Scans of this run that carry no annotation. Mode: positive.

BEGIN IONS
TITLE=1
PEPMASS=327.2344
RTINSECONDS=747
135.115 11
152.144 16
175.122 13
215.893 16
222.869 11
233.906 15
243.900 15
265.057 11
325.219 29
327.234 100
END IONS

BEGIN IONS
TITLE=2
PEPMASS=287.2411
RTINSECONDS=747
121.103 20
133.103 23
134.107 20
147.118 17
149.100 17
159.117 22
169.106 25
229.199 25
269.225 19
287.240 100
END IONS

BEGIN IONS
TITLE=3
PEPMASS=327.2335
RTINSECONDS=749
86.049 10
175.150 10
187.091 9
192.879 10
194.082 9
216.895 10
217.944 9
238.881 13
243.894 14
327.232 100
END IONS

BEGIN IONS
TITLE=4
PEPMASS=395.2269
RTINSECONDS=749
158.998 68
170.996 50
173.012 94
174.993 100
176.989 46
184.988 66
185.013 68
186.984 51
189.009 89
199.029 68
END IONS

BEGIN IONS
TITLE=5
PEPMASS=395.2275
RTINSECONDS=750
145.020 39
158.997 97
170.998 100
173.013 77
174.994 91
176.988 45
184.988 75
185.012 63
189.008 82
331.184 40
END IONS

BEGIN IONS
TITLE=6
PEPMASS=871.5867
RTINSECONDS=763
464.283 10
533.261 58
534.272 17
535.269 15
565.290 10
592.276 27
593.282 92
593.387 10
594.283 23
871.583 100
END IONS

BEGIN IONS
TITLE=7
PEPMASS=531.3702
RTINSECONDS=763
145.098 18
195.103 21
337.278 16
446.864 15
451.439 15
506.241 22
507.279 26
519.258 21
529.377 26
531.370 100
END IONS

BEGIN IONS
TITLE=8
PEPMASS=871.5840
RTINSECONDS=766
204.094 11
455.134 11
465.302 12
533.266 39
534.267 16
592.277 36
593.286 62
594.283 30
595.286 17
871.579 100
END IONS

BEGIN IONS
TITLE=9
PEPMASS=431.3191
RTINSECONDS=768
135.121 16
151.078 30
166.934 16
167.071 21
169.026 16
192.110 16
267.285 16
365.704 17
429.331 19
431.322 100
END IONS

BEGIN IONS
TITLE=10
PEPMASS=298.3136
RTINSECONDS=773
102.091 12
103.074 11
117.961 12
117.987 12
119.954 11
158.166 11
177.163 17
215.894 20
230.872 17
298.316 100
END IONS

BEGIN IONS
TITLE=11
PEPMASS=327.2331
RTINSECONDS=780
187.020 12
192.876 17
199.029 13
210.889 12
215.893 21
233.902 37
234.908 18
238.878 17
240.875 16
327.233 100
END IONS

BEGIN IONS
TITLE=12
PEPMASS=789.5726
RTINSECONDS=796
195.019 6
379.321 7
397.272 7
436.237 7
462.225 6
488.273 9
503.372 6
730.490 6
787.610 8
789.572 100
END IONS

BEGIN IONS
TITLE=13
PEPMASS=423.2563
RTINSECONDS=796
158.997 72
171.000 65
173.014 100
174.992 75
177.008 79
184.983 87
189.005 94
195.068 78
199.026 61
359.210 61
END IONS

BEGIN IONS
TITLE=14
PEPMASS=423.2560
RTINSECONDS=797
156.981 52
158.998 56
170.999 71
172.993 46
173.011 51
174.992 100
177.004 46
184.986 80
189.009 85
341.203 69
END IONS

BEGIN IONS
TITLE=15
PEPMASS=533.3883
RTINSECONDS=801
50.040 17
125.132 18
304.983 14
322.987 14
339.284 16
460.914 15
489.378 16
513.290 15
531.360 14
533.391 100
END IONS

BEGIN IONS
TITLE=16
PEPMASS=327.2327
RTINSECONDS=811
105.069 14
115.969 14
192.878 16
217.888 19
220.871 20
256.898 18
261.899 27
285.285 16
325.224 16
327.233 100
END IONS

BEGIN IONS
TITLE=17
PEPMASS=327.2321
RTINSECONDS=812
115.971 10
215.893 11
222.862 11
233.911 18
235.906 12
239.888 10
256.260 19
261.890 12
284.301 10
327.230 100
END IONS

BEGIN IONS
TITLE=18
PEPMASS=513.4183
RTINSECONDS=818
156.147 5
168.086 5
184.895 4
199.166 5
225.141 5
343.224 4
428.985 4
457.115 4
467.304 4
513.416 100
END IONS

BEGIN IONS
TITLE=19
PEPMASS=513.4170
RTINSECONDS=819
248.263 3
261.222 3
267.086 4
270.962 3
302.022 3
363.785 3
373.002 3
441.855 3
462.515 3
513.418 100
END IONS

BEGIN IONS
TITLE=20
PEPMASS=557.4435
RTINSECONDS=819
163.149 8
188.908 8
229.101 8
242.859 9
266.950 8
274.267 7
289.163 9
534.591 8
555.913 9
557.443 100
END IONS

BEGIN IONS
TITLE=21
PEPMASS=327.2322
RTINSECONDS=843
129.108 11
174.866 14
210.888 18
233.901 19
235.898 24
243.889 26
251.910 16
261.901 16
312.088 12
327.233 100
END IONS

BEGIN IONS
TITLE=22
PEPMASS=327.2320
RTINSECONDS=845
192.873 24
215.890 19
228.897 27
234.901 19
238.882 17
243.889 17
244.883 19
261.894 20
325.217 24
327.231 100
END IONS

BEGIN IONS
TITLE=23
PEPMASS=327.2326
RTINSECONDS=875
115.965 19
192.877 15
210.888 22
215.894 23
228.892 16
233.896 16
234.902 15
258.927 17
325.212 27
327.230 100
END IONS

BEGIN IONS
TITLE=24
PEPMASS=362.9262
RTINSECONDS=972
90.980 11
158.963 100
158.993 11
168.995 11
184.884 10
226.951 50
227.957 12
268.299 10
317.275 11
318.104 11
END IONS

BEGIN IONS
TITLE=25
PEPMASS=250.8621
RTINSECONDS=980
113.965 6
114.961 16
115.962 100
117.960 31
133.971 41
158.889 6
180.886 8
200.868 6
201.865 6
226.883 6
END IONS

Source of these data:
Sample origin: Homo sapiens
Mass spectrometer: maXis
Study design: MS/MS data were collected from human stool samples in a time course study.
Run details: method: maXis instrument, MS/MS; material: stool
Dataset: Human Stool Study from Human Stool
Tags: Human, Time Course, Stool
